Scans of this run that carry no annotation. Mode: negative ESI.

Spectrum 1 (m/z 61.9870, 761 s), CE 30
61.9870:100

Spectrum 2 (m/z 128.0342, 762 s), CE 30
128.0343:100 123.6811:3 80.1924:2 60.6496:2

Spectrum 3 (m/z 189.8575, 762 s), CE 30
189.8575:15 161.8749:46 143.8642:100 61.9870:15

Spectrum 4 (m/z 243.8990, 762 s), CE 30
243.8994:41 215.9195:6 197.9060:43 151.9144:4 103.9190:5 61.9870:100

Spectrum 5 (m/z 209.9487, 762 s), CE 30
209.9487:78 61.9870:100

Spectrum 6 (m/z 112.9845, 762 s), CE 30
85.0280:100 68.9945:73 59.9155:65 54.0847:72

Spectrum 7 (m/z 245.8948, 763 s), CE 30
245.8949:38 199.9013:38 61.9870:100

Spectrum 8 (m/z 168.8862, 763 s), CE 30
122.8931:100 61.9870:9

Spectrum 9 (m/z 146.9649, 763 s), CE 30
61.9870:100

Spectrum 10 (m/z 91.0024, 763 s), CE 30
80.6415:86 56.1163:100

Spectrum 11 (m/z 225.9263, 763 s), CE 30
225.9264:62 61.9870:100

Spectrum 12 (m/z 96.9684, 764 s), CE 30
96.9684:14 78.9577:100

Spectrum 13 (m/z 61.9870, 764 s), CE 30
61.9870:100

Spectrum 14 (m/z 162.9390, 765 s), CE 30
61.9870:100

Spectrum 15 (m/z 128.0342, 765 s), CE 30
128.0343:100 97.5358:2 60.1572:2 54.1246:2 51.2645:2

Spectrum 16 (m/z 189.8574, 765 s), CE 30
189.8578:14 161.8750:50 143.8642:100 61.9871:16

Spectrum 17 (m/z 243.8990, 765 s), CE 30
243.8994:41 215.9200:6 197.9060:43 151.9133:4 103.9189:4 61.9870:100

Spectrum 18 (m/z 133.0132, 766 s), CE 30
133.0135:28 115.0025:100 78.0897:7 71.0126:61 52.0499:8

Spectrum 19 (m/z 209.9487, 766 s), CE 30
209.9487:70 61.9870:100

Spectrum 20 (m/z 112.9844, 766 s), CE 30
85.6834:40 68.9944:100

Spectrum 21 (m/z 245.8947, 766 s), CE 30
245.8949:38 199.9012:35 61.9870:100

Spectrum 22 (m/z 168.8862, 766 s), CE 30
122.8931:100 61.9870:10

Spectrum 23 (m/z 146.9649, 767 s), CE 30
61.9870:100

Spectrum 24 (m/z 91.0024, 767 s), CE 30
85.2555:100 76.3155:97 55.8350:99

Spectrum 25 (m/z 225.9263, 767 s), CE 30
225.9265:64 61.9870:100

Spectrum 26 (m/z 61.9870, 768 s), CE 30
61.9870:100

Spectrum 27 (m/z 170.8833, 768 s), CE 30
124.8901:100 61.9870:10

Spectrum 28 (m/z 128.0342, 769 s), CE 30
128.0342:100 94.9984:3 82.0287:3 63.8835:2

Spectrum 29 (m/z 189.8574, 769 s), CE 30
189.8575:14 161.8749:51 143.8642:100 61.9870:18

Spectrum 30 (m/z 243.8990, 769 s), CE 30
243.8994:44 215.9200:5 197.9060:44 103.9191:4 61.9870:100

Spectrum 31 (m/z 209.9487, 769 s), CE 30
209.9488:77 61.9870:100

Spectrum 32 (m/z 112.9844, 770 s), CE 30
103.4230:53 68.9947:100 66.8762:43 64.7691:47 62.4662:56 52.2343:58 50.2163:47

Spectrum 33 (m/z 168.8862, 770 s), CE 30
122.8931:100 61.9871:10

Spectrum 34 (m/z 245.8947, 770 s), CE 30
245.8950:37 199.9012:40 61.9870:100

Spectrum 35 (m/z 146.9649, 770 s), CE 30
61.9870:100

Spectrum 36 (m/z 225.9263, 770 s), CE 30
225.9264:60 61.9870:100

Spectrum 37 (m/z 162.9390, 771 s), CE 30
61.9870:100

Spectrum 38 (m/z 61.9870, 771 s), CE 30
61.9870:100

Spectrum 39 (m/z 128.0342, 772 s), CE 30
128.0343:100 108.6871:2 107.1726:2 74.1218:2 66.2887:2 63.2518:2 59.2792:2 58.9941:2 58.7588:2 57.2644:2

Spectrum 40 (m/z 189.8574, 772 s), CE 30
189.8575:15 161.8749:50 143.8642:100 61.9870:16

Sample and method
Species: Arabidopsis thaliana
Instrument: Thermo Q Exactive HF hybrid Orbitrap
Preparation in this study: Lyophilized tissue extracted with methanol/MTBE/water; lipids on CSH C18 positive mode, polar metabolites on BEH amide HILIC in positive and negative mode, Thermo Q Exactive HF.
This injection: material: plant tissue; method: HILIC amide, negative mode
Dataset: Arabidopsis Nit1 knockout metabolomics
